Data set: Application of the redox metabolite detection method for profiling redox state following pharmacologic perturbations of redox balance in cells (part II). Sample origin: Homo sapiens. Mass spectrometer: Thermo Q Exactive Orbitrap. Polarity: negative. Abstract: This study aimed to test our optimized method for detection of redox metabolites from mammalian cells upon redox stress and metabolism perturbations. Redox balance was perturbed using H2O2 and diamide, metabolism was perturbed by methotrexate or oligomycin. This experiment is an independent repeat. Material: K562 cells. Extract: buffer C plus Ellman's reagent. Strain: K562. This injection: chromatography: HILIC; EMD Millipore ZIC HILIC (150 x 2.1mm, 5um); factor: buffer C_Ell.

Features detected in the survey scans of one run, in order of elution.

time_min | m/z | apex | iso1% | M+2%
9.64 | 432.674 | 7.8e4 | - | -
9.64 | 360.025 | 7.7e4 | - | -
9.64 | 321.046 | 7.6e4 | - | -
9.64 | 490.141 | 7.4e4 | - | -
9.64 | 580.066 | 7.4e4 | 15 | -
9.64 | 245.040 | 7.2e4 | - | -
9.64 | 666.175 | 7.1e4 | - | -
9.64 | 394.052 | 6.2e4 | - | -
9.66 | 397.116 | 5.2e5 | 6 | -
9.66 | 307.074 | 4.5e5 | 3 | 15
9.66 | 573.149 | 1.9e5 | - | -
9.66 | 449.108 | 9.1e4 | - | -
9.66 | 331.046 | 9.0e4 | - | -
9.67 | 365.126 | 9.4e5 | 11 | 1
9.67 | 337.094 | 6.0e5 | 12 | -
9.67 | 167.035 | 5.9e5 | - | -
9.67 | 505.145 | 5.6e5 | 14 | -
9.67 | 724.227 | 4.2e5 | - | -
9.67 | 900.261 | 3.6e5 | - | -
9.67 | 306.051 | 3.4e5 | - | -
9.67 | 98.974 | 3.3e5 | - | -
9.67 | 287.102 | 2.9e5 | - | -
9.67 | 229.959 | 2.6e5 | - | -
9.67 | 731.260 | 2.2e5 | - | -
9.67 | 244.072 | 1.7e5 | - | -
9.67 | 242.080 | 1.7e5 | - | -
9.67 | 339.058 | 1.2e5 | - | -
9.67 | 294.052 | 1.1e5 | - | -
9.67 | 312.086 | 9.8e4 | - | -
9.67 | 489.118 | 7.9e4 | - | -
9.67 | 229.060 | 7.8e4 | - | -
9.67 | 243.076 | 7.8e4 | 16 | -
9.67 | 242.944 | 7.8e4 | - | -
9.67 | 328.128 | 7.2e4 | - | -
9.67 | 470.167 | 7.1e4 | - | -
9.67 | 220.147 | 6.7e4 | - | -
9.69 | 695.249 | 7.5e5 | 24 | 11
9.69 | 512.178 | 1.2e5 | - | -
9.71 | 688.214 | 6.9e5 | 19 | 4
9.71 | 218.036 | 5.9e5 | - | -
